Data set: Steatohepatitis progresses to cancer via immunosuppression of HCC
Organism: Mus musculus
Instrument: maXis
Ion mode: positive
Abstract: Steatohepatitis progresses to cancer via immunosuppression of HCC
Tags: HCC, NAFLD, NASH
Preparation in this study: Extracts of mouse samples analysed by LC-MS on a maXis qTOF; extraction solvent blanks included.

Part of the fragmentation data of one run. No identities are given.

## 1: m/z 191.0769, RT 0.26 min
#m/z|Abundance
84.082|0.046
106.949|0.090
122.925|0.374
125.100|0.048
128.068|0.048
131.093|0.085
134.019|0.041
147.001|0.042
148.978|0.059
149.107|0.046
173.051|0.046
174.999|0.059
191.078|1.000

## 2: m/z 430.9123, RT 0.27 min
#m/z|Abundance
90.976|0.341
96.922|0.063
120.004|0.042
134.019|0.135
148.930|0.055
149.990|0.060
158.965|0.413
160.037|0.065
164.029|0.051
164.921|0.051
169.989|0.077
177.061|0.054
219.079|0.044
224.863|0.042
226.951|1.000
227.958|0.059
234.894|0.048
257.151|0.044
293.001|0.046
360.855|0.049
362.917|0.043
363.091|0.122

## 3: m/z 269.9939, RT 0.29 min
#m/z|Abundance
104.993|0.184
116.992|0.080
134.018|1.000
135.003|0.137
136.048|0.418
140.066|0.087
151.983|0.097
153.995|0.087
154.059|0.324
160.009|0.094
160.035|0.328
182.944|0.100
200.038|0.100
201.048|0.221
201.949|0.074
204.940|0.110
221.069|0.087
225.041|0.164
228.022|0.114
240.018|0.177
241.018|0.174
268.157|0.141

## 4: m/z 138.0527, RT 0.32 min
#m/z|Abundance
84.078|0.013
85.088|0.010
95.058|0.008
98.978|0.012
110.034|0.012
116.059|0.013
116.082|0.014
120.039|0.013
121.040|0.191
121.066|0.017
122.042|0.008
125.045|0.010
130.091|0.016
138.053|1.000

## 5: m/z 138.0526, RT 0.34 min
#m/z|Abundance
81.051|0.009
84.049|0.013
85.069|0.021
93.044|0.023
94.047|0.013
95.059|0.056
107.063|0.010
116.078|0.019
119.037|0.018
121.039|0.264
122.041|0.012
138.052|1.000

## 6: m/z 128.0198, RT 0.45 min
#m/z|Abundance
81.037|0.033
82.013|0.046
84.962|0.076
85.965|0.032
86.992|0.076
87.989|0.043
98.994|0.047
100.026|0.082
105.001|0.027
110.007|0.366
111.012|0.022
112.116|0.065
118.034|0.030
119.981|0.032
122.985|0.033
128.021|1.000

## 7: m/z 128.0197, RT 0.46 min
#m/z|Abundance
84.958|0.046
86.965|0.084
86.984|0.052
100.023|0.044
102.973|0.044
103.974|0.039
107.004|0.050
110.007|0.383
111.011|0.101
112.086|0.041
113.032|0.055
115.057|0.050
118.036|0.158
123.013|0.044
128.019|1.000

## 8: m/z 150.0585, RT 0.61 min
#m/z|Abundance
84.961|0.223
86.993|0.090
102.054|0.038
103.055|0.060
104.053|1.000
107.047|0.207
110.010|0.414
122.020|0.112
123.017|0.076
123.079|0.101
128.018|0.733
132.003|0.090
133.033|0.907
134.036|0.076
135.027|0.060
144.013|0.079
145.988|0.049
146.029|0.504
147.031|0.123
150.060|0.926

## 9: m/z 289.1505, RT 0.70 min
#m/z|Abundance
86.095|0.297
89.107|0.185
101.071|0.128
120.066|0.153
123.057|0.125
127.053|0.121
129.053|0.131
158.093|0.233
168.068|0.128
175.109|0.150
185.128|0.125
187.142|0.326
188.147|0.147
210.097|0.153
230.103|0.323
241.078|0.128
254.112|0.166
255.095|0.131
271.125|0.217
272.126|0.195
272.159|0.128
289.151|1.000

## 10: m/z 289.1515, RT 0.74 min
#m/z|Abundance
86.098|0.138
100.080|0.094
104.053|0.097
116.072|0.140
120.067|0.109
123.052|0.142
143.117|0.106
147.104|0.140
151.092|0.097
160.107|0.111
172.074|0.126
173.056|0.176
175.103|0.097
184.099|0.094
187.146|0.104
205.120|0.213
209.091|0.259
210.050|0.094
230.108|0.116
269.085|0.097
272.112|0.111
289.152|1.000

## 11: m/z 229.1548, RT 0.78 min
#m/z|Abundance
84.044|0.060
84.081|0.110
100.076|0.110
124.075|0.131
129.064|0.099
131.003|0.080
132.102|0.101
133.048|0.080
140.984|0.064
142.084|0.133
145.097|0.064
153.039|0.076
163.108|0.115
164.122|0.099
167.073|0.071
171.147|0.096
173.096|0.069
185.045|0.067
189.063|0.062
211.063|0.099
212.090|0.122
229.157|1.000

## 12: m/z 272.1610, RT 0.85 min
#m/z|Abundance
122.007|0.102
123.052|0.102
127.086|0.361
139.052|0.226
155.076|0.174
157.100|0.105
173.094|0.236
182.034|0.105
187.056|0.102
194.100|0.167
215.141|0.354
221.043|0.115
224.824|0.157
225.106|0.177
226.115|0.125
229.104|0.111
254.148|0.131
258.004|0.102
263.049|0.108
265.106|0.102
270.152|0.098
272.162|1.000

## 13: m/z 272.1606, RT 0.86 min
#m/z|Abundance
84.080|0.087
115.088|0.125
124.082|0.113
127.088|0.601
140.053|0.116
147.076|0.135
155.081|0.569
158.048|0.135
173.051|0.106
173.095|0.164
187.108|0.148
208.066|0.096
215.138|0.158
216.143|0.212
218.999|0.090
229.045|0.129
240.119|0.174
253.130|0.096
254.148|0.151
257.107|0.096
270.158|0.113
272.163|1.000

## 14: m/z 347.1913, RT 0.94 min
#m/z|Abundance
86.096|0.549
102.055|0.707
120.076|0.512
130.051|0.768
133.067|0.476
148.084|0.463
152.074|0.695
166.086|0.744
187.144|0.890
211.106|0.549
215.141|1.000
227.062|0.536
228.134|0.500
241.083|0.524
242.163|0.488
310.107|0.524
310.143|0.585
311.098|0.488
325.023|0.488
331.098|0.500
345.093|0.488
347.190|0.890

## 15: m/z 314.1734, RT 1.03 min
#m/z|Abundance
83.049|0.252
91.038|0.428
98.105|0.260
98.978|0.269
103.123|0.420
112.083|0.252
141.064|0.462
142.084|0.277
145.054|0.395
147.080|0.336
149.064|0.311
170.084|0.386
183.093|0.260
208.064|0.361
217.123|0.739
239.105|0.664
245.061|0.277
272.172|0.370
310.056|0.269
312.130|0.302
312.168|0.370
314.177|1.000

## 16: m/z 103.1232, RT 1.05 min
#m/z|Abundance
85.092|0.243
86.096|1.000
103.121|0.915

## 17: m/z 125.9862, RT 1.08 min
#m/z|Abundance
84.960|1.000
102.970|0.356
105.002|0.057
116.969|0.046

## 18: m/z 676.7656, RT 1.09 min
#m/z|Abundance
103.128|0.209
138.056|0.181
145.048|0.281
150.051|0.219
166.084|0.238
186.077|0.181
197.042|0.243
204.087|0.281
205.088|0.162
217.120|0.348
256.082|0.229
268.999|0.152
273.996|0.176
274.091|1.000
275.095|0.262
292.104|0.743
405.195|0.233
422.089|0.186
493.161|0.143
509.192|0.152
654.198|0.152
657.227|0.257

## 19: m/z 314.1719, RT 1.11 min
#m/z|Abundance
110.076|0.395
127.029|0.579
145.046|0.513
147.089|0.434
151.050|0.369
166.036|0.434
166.076|0.421
187.185|0.395
200.057|0.408
203.047|0.579
209.051|0.500
213.128|0.684
217.116|1.000
218.118|0.487
243.099|0.395
264.239|0.395
267.157|0.474
272.170|0.487
295.064|0.408
299.158|0.434
300.085|0.474
312.157|0.408

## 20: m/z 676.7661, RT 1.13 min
#m/z|Abundance
121.034|0.227
138.052|0.180
178.053|0.146
199.083|0.153
214.074|0.122
217.121|0.990
218.117|0.122
232.085|0.129
256.078|0.176
268.109|0.125
274.093|1.000
275.098|0.234
289.052|0.122
292.105|0.759
293.105|0.190
344.089|0.129
366.139|0.403
495.188|0.119
608.276|0.173
609.048|0.125
631.913|0.163
675.176|0.166

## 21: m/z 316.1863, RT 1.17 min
#m/z|Abundance
86.093|0.138
102.058|0.197
106.070|0.112
116.069|0.167
130.051|0.119
143.120|0.331
148.061|0.119
151.088|0.141
166.055|0.119
169.133|0.119
171.118|0.227
187.072|0.138
190.051|0.152
217.120|0.650
229.118|0.138
246.120|0.178
269.157|0.112
270.126|0.182
287.045|0.126
297.043|0.115
299.153|0.208
316.184|1.000

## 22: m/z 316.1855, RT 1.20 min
#m/z|Abundance
86.096|0.347
116.069|0.368
120.081|0.289
126.062|0.374
130.052|0.269
147.081|0.195
153.066|0.242
171.109|0.405
187.136|0.184
197.125|0.189
217.117|0.384
218.129|0.237
225.095|0.189
239.102|0.237
243.096|0.195
243.139|0.253
272.180|0.316
273.166|0.184
297.079|0.179
299.159|0.316
314.183|0.426
316.188|1.000

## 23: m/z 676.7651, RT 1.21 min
#m/z|Abundance
121.029|0.106
126.056|0.089
163.064|0.091
167.035|0.087
168.067|0.230
186.076|0.201
189.121|0.138
197.045|0.165
204.085|0.230
205.037|0.079
215.056|0.087
217.121|0.461
256.081|0.083
274.092|0.854
275.089|0.350
292.103|1.000
293.102|0.098
361.134|0.075
416.227|0.081
450.698|0.077
584.495|0.089
608.270|0.079

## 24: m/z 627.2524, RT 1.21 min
#m/z|Abundance
103.126|0.216
122.031|0.115
122.060|0.112
126.058|0.151
127.036|0.198
167.035|0.194
197.044|0.191
197.091|0.194
204.085|0.201
241.084|0.169
248.032|0.112
256.085|0.166
274.092|1.000
283.139|0.126
292.105|0.637
306.169|0.137
325.113|0.108
327.028|0.108
366.140|0.295
370.193|0.115
509.246|0.241
525.127|0.133

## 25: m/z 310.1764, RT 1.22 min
#m/z|Abundance
81.073|0.183
120.084|0.122
126.055|0.205
133.062|0.170
158.066|0.127
163.147|0.166
165.065|0.122
167.177|0.118
172.064|0.240
180.085|0.144
182.076|0.131
193.058|0.140
193.099|0.144
199.182|0.144
200.984|0.122
202.083|0.144
213.119|0.310
247.233|0.153
248.095|0.227
250.101|0.201
282.114|0.131
310.180|1.000

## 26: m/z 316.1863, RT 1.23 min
#m/z|Abundance
85.028|0.258
91.040|0.187
112.088|0.148
120.088|0.148
130.057|0.187
140.082|0.230
142.124|0.172
147.077|0.249
148.060|0.450
166.090|0.215
169.137|0.187
172.073|0.172
214.112|0.143
217.131|0.297
230.078|0.148
239.099|0.273
271.073|0.168
299.160|0.225
300.176|0.168
301.104|0.220
314.171|0.474
316.188|1.000

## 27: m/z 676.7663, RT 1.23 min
#m/z|Abundance
121.028|0.102
126.055|0.108
127.041|0.061
167.029|0.087
172.122|0.059
178.050|0.093
196.058|0.210
197.050|0.161
204.090|0.108
214.075|0.141
217.119|0.338
229.111|0.078
256.080|0.106
274.092|1.000
275.103|0.128
292.103|0.306
293.111|0.074
391.183|0.065
400.192|0.063
405.196|0.109
495.169|0.132
657.232|0.070

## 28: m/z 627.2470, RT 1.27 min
#m/z|Abundance
98.057|0.121
103.123|0.169
120.078|0.186
126.054|0.437
129.034|0.143
156.074|0.130
167.032|0.156
186.076|0.147
204.087|0.130
205.086|0.156
232.080|0.195
238.073|0.234
256.083|0.199
270.144|0.121
274.093|1.000
292.100|0.368
310.178|0.134
320.113|0.139
346.167|0.139
370.099|0.125
509.245|0.247
566.301|0.147

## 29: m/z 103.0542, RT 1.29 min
#m/z|Abundance
79.020|0.073
86.082|0.063
86.097|0.461
94.104|0.068
103.055|1.000

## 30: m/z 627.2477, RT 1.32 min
#m/z|Abundance
97.027|0.151
118.068|0.109
143.085|0.134
144.066|0.134
167.036|0.246
179.039|0.171
186.072|0.094
189.076|0.131
197.045|0.200
204.088|0.300
215.054|0.163
261.126|0.094
270.275|0.097
274.092|1.000
275.096|0.223
292.104|0.571
293.064|0.097
457.169|0.143
495.192|0.166
533.049|0.106
591.271|0.097
611.237|0.097

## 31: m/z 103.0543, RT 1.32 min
#m/z|Abundance
84.958|0.186
85.087|0.115
86.097|0.434
96.054|0.075
103.054|1.000

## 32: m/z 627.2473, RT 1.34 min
#m/z|Abundance
103.035|0.135
108.112|0.088
126.054|0.115
166.091|0.095
167.032|0.085
179.032|0.273
188.082|0.085
197.045|0.130
204.086|0.336
205.090|0.120
215.061|0.133
232.080|0.150
256.087|0.263
274.095|1.000
275.068|0.100
275.091|0.128
285.071|0.100
292.103|0.762
366.144|0.093
383.175|0.130
495.194|0.140
509.258|0.110

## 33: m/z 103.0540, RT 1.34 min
#m/z|Abundance
84.959|0.052
86.080|0.128
86.096|0.483
88.025|0.194
94.104|0.142
97.031|0.109
103.053|1.000

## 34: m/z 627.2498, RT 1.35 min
#m/z|Abundance
126.058|0.230
152.041|0.128
168.067|0.200
196.065|0.200
197.045|0.287
204.089|0.177
214.070|0.196
215.058|0.241
241.077|0.174
274.093|1.000
275.090|0.128
287.130|0.140
292.104|0.449
306.171|0.344
308.175|0.132
438.177|0.136
447.130|0.158
495.190|0.328
498.184|0.125
509.250|0.294
523.129|0.140
591.302|0.125

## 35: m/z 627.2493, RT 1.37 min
#m/z|Abundance
121.027|0.198
126.055|0.075
156.067|0.079
167.035|0.162
186.079|0.290
189.087|0.104
196.062|0.085
197.042|0.081
204.087|0.277
205.087|0.126
232.087|0.122
256.075|0.147
274.093|1.000
275.100|0.151
289.096|0.100
292.104|0.601
293.108|0.081
306.169|0.149
467.145|0.075
495.187|0.085
509.231|0.085
624.200|0.073

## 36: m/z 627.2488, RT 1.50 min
#m/z|Abundance
121.031|0.118
125.025|0.060
126.055|0.152
138.054|0.152
144.067|0.086
145.051|0.076
151.043|0.063
167.033|0.176
168.069|0.108
186.079|0.171
189.092|0.064
196.059|0.074
197.046|0.105
204.087|0.165
214.075|0.064
256.092|0.076
274.094|1.000
275.098|0.082
292.101|0.484
306.167|0.169
495.182|0.176
509.231|0.063

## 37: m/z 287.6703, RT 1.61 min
#m/z|Abundance
84.046|0.120
86.095|0.312
116.072|0.228
130.098|0.137
143.117|0.112
158.098|0.262
171.113|0.291
175.123|0.253
186.094|0.133
187.108|0.460
187.144|1.000
188.147|0.215
197.130|0.097
199.146|0.129
215.138|0.365
223.055|0.127
228.138|0.116
229.027|0.148
237.146|0.232
246.162|0.101
272.166|0.173
279.156|0.097

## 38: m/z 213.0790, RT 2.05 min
#m/z|Abundance
87.026|0.252
106.065|0.724
107.068|0.101
114.039|0.092
115.022|0.519
133.032|0.189
136.077|0.172
146.061|0.112
157.077|0.199
158.062|0.098
160.042|1.000
163.087|0.688
164.070|0.137
173.079|0.107
175.084|0.228
182.068|0.119
190.074|0.272
191.084|0.166
192.068|0.093
196.085|0.142
201.063|0.119
209.092|0.130

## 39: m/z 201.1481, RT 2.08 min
#m/z|Abundance
86.096|1.000
116.069|0.047
156.114|0.054
158.094|0.043
175.120|0.440
201.148|0.422

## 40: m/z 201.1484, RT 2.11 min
#m/z|Abundance
86.096|1.000
87.099|0.039
156.111|0.048
158.094|0.090
175.120|0.379
199.181|0.035
201.149|0.481

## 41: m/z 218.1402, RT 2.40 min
#m/z|Abundance
84.084|0.093
86.096|0.229
87.027|0.060
110.073|0.061
120.082|1.000
121.086|0.080
123.029|0.064
130.067|0.072
130.084|0.071
132.079|0.129
132.099|0.115
136.089|0.064
136.830|0.057
157.077|0.089
158.106|0.058
160.045|0.260
172.131|0.084
175.119|0.202
177.101|0.080
201.106|0.083
209.085|0.075
218.139|0.546

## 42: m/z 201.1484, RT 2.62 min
#m/z|Abundance
86.097|1.000
112.087|0.032
114.977|0.055
116.068|0.101
127.081|0.034
129.104|0.047
130.069|0.039
140.113|0.032
143.079|0.031
146.962|0.035
147.113|0.035
159.090|0.059
159.124|0.037
175.078|0.032
175.119|0.420
178.137|0.035
201.148|0.512

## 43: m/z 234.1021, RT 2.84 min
#m/z|Abundance
86.095|0.427
87.026|0.292
106.067|0.554
110.068|0.246
114.035|0.346
115.021|0.539
120.079|0.304
128.052|0.204
157.077|0.165
160.043|1.000
164.070|0.242
173.070|0.185
175.088|0.312
184.095|0.196
192.065|0.523
202.095|0.231
205.135|0.315
209.092|0.569
210.107|0.177
211.099|0.242
223.155|0.208
224.047|0.177

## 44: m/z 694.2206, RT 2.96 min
#m/z|Abundance
114.038|0.075
116.072|0.114
160.043|1.000
191.083|0.103
243.084|0.104
252.072|0.032
285.091|0.164
343.185|0.035
345.112|0.908
346.113|0.147
347.115|0.057
350.118|0.661
692.308|0.044

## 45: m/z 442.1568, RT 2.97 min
#m/z|Abundance
116.072|0.109
119.087|0.121
160.042|0.121
161.094|0.087
195.148|0.226
203.140|0.086
204.106|0.142
205.157|0.140
221.160|0.135
223.168|0.104
229.158|0.140
239.160|0.147
303.128|0.087
314.168|0.107
326.180|0.314
326.243|0.285
327.185|0.084
327.244|0.095
342.176|0.112
344.186|0.232
424.146|0.224
442.154|1.000

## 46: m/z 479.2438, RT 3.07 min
#m/z|Abundance
85.028|0.050
120.080|0.059
133.103|0.057
137.061|0.062
138.056|0.056
147.116|0.057
157.102|0.045
160.044|0.122
161.092|0.052
173.093|0.057
187.107|0.141
193.123|0.060
195.120|0.045
237.087|0.062
285.119|0.058
295.155|0.080
297.114|0.053
303.195|0.110
308.165|0.052
354.226|0.140
421.172|0.048
479.241|1.000

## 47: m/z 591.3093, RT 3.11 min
#m/z|Abundance
159.093|0.015
160.043|0.034
161.093|0.023
173.130|0.016
201.066|0.017
201.120|0.028
213.120|0.025
217.134|0.025
234.150|0.028
315.199|0.020
329.173|0.019
350.117|0.021
350.214|0.019
446.245|0.017
448.271|0.026
466.295|0.289
467.300|0.058
573.287|0.030
588.256|0.017
588.364|0.017
589.317|0.016
591.310|1.000

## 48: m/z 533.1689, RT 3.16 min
#m/z|Abundance
86.098|0.043
116.072|0.068
147.079|0.038
160.045|0.037
161.093|0.043
171.119|0.062
173.100|0.048
211.108|0.046
211.148|0.084
213.122|0.250
217.118|0.039
229.160|0.560
230.164|0.071
275.164|1.000
276.168|0.246
311.131|0.073
351.234|0.037
357.138|0.543
358.143|0.066
359.143|0.046
478.256|0.038
530.241|0.052

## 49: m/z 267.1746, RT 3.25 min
#m/z|Abundance
84.081|0.239
107.049|0.113
111.089|0.110
115.022|0.135
115.051|0.101
130.065|0.107
136.072|0.154
155.110|0.107
160.042|0.164
163.078|0.129
164.070|0.104
168.088|0.104
184.137|0.126
190.093|0.135
191.104|0.186
218.127|0.116
220.142|0.189
234.117|0.107
236.103|0.107
252.166|0.138
254.809|0.123
267.174|1.000

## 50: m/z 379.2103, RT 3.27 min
#m/z|Abundance
120.080|0.101
121.066|0.154
136.074|0.081
143.086|0.100
147.117|0.098
171.117|0.093
180.083|0.074
184.102|0.091
202.124|0.093
212.095|0.167
213.124|0.195
267.171|0.079
281.186|0.083
299.197|0.077
307.172|0.110
335.130|0.072
343.199|0.088
360.155|0.095
362.156|0.094
363.185|0.084
377.159|0.102
379.211|1.000

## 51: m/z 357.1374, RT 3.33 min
#m/z|Abundance
86.098|0.070
97.069|0.032
116.071|0.106
121.065|0.040
137.060|0.052
145.099|0.037
147.082|0.052
147.119|0.033
157.101|0.031
171.116|0.089
173.097|0.058
183.122|0.037
193.125|0.040
211.144|0.034
215.146|0.078
229.159|0.423
230.163|0.086
257.151|0.050
275.164|1.000
276.168|0.302
342.154|0.031
357.133|0.122

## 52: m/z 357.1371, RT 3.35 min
#m/z|Abundance
116.071|0.083
120.082|0.035
133.066|0.036
137.060|0.076
145.102|0.031
159.115|0.051
169.101|0.037
171.118|0.063
173.132|0.035
211.149|0.062
215.143|0.053
229.160|0.396
230.164|0.081
231.171|0.043
275.166|1.000
276.168|0.214
278.132|0.040
311.130|0.051
357.139|0.078

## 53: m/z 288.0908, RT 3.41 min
#m/z|Abundance
110.073|0.020
126.000|0.062
126.023|0.098
128.113|0.028
145.032|0.077
146.033|0.023
172.007|0.182
186.058|0.084
190.073|0.019
211.147|0.021
214.016|0.096
215.022|0.023
225.183|0.023
228.071|0.437
229.073|0.096
232.031|0.062
243.148|0.023
270.079|0.140
271.079|0.032
272.077|0.019
279.121|0.023
288.090|1.000

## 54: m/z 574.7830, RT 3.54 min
#m/z|Abundance
118.089|0.501
120.081|1.000
126.026|0.285
169.097|0.236
183.150|0.213
186.127|0.774
214.122|0.688
215.140|0.279
238.083|0.249
265.154|0.964
327.201|0.285
456.243|0.210
457.249|0.279
461.260|0.236
462.272|0.498
478.264|0.318
498.283|0.279
513.276|0.213
516.245|0.384
537.230|0.213
559.231|0.210
573.274|0.413

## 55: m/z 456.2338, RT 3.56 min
#m/z|Abundance
86.098|0.062
116.072|1.000
117.076|0.097
147.081|0.049
154.121|0.086
182.117|0.143
193.099|0.068
196.099|0.071
213.124|0.060
214.107|0.145
215.140|0.114
263.143|0.060
267.180|0.106
269.192|0.087
313.177|0.074
315.201|0.134
341.173|0.346
342.178|0.064
436.218|0.076
437.247|0.052
454.215|0.059
456.240|0.129

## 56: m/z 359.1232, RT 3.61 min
#m/z|Abundance
87.027|0.094
106.065|0.361
114.037|0.235
115.022|0.123
128.053|0.087
146.061|0.051
160.043|1.000
161.044|0.080
174.059|0.164
175.088|0.073
189.071|0.068
191.085|0.070
201.065|0.122
213.068|0.052
217.064|0.066
259.073|0.117
279.115|0.062
307.110|0.088
324.138|0.323
333.089|0.175
334.096|0.053
337.128|0.100

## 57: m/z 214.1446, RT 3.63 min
#m/z|Abundance
81.067|0.089
82.071|0.053
99.083|0.058
100.077|0.062
116.072|0.782
117.075|0.053
155.082|0.074
167.104|0.053
167.126|0.089
168.136|0.106
181.066|0.062
203.140|0.055
214.146|1.000

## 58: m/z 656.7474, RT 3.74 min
#m/z|Abundance
120.082|0.186
126.022|0.176
160.043|0.110
174.058|0.156
185.131|0.113
189.127|0.133
215.141|0.576
227.178|0.321
233.166|0.240
261.160|0.109
316.184|0.136
319.242|0.113
324.137|0.602
337.253|0.261
460.255|0.107
462.269|1.000
463.270|0.303
464.270|0.115
480.278|0.762
483.163|0.117
498.287|0.482
514.208|0.222

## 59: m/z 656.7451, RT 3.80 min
#m/z|Abundance
86.096|0.227
126.022|0.344
128.054|0.192
133.103|0.224
174.057|0.265
191.080|0.324
208.059|0.239
213.126|0.201
215.138|0.813
227.177|0.245
233.171|0.210
261.160|0.268
324.137|0.691
333.095|0.192
334.124|0.195
337.251|0.688
441.303|0.195
462.262|1.000
463.270|0.428
480.277|0.723
498.298|0.402
499.292|0.201

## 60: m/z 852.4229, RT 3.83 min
#m/z|Abundance
126.021|0.359
208.063|0.108
227.140|0.130
319.239|0.102
324.138|0.284
333.204|0.102
337.255|0.356
462.267|0.629
463.270|0.373
480.279|1.000
481.279|0.379
482.275|0.170
496.271|0.122
498.292|0.223
499.287|0.185
514.215|0.160
516.292|0.157
524.192|0.251
673.246|0.977
674.249|0.340
675.242|0.204
676.255|0.110

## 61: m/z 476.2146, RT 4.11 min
#m/z|Abundance
116.071|0.038
122.028|0.059
126.021|0.054
130.049|0.069
164.037|0.309
187.110|0.073
213.124|1.000
214.127|0.091
249.164|0.123
251.181|0.034
267.174|0.240
268.180|0.040
269.189|0.100
270.192|0.057
295.170|0.044
297.182|0.049
299.201|0.093
300.204|0.038
301.070|0.043
313.179|0.158
337.261|0.034
462.266|0.083

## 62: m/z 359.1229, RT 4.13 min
#m/z|Abundance
87.028|0.076
106.065|0.339
107.068|0.146
114.037|0.151
115.022|0.128
157.077|0.067
160.043|1.000
162.041|0.102
173.077|0.111
174.061|0.081
189.072|0.065
191.084|0.103
195.104|0.091
201.062|0.076
217.068|0.065
254.091|0.067
259.075|0.085
279.127|0.065
307.116|0.082
324.139|0.406
333.090|0.190
337.124|0.118

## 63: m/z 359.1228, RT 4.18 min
#m/z|Abundance
106.064|0.228
114.037|0.227
119.084|0.068
120.086|0.078
121.100|0.072
128.056|0.115
130.063|0.121
146.059|0.081
147.093|0.136
160.043|1.000
161.043|0.076
161.093|0.073
174.060|0.159
201.066|0.176
279.111|0.074
287.092|0.071
299.205|0.071
307.113|0.082
324.135|0.240
329.123|0.102
333.092|0.204
337.129|0.128
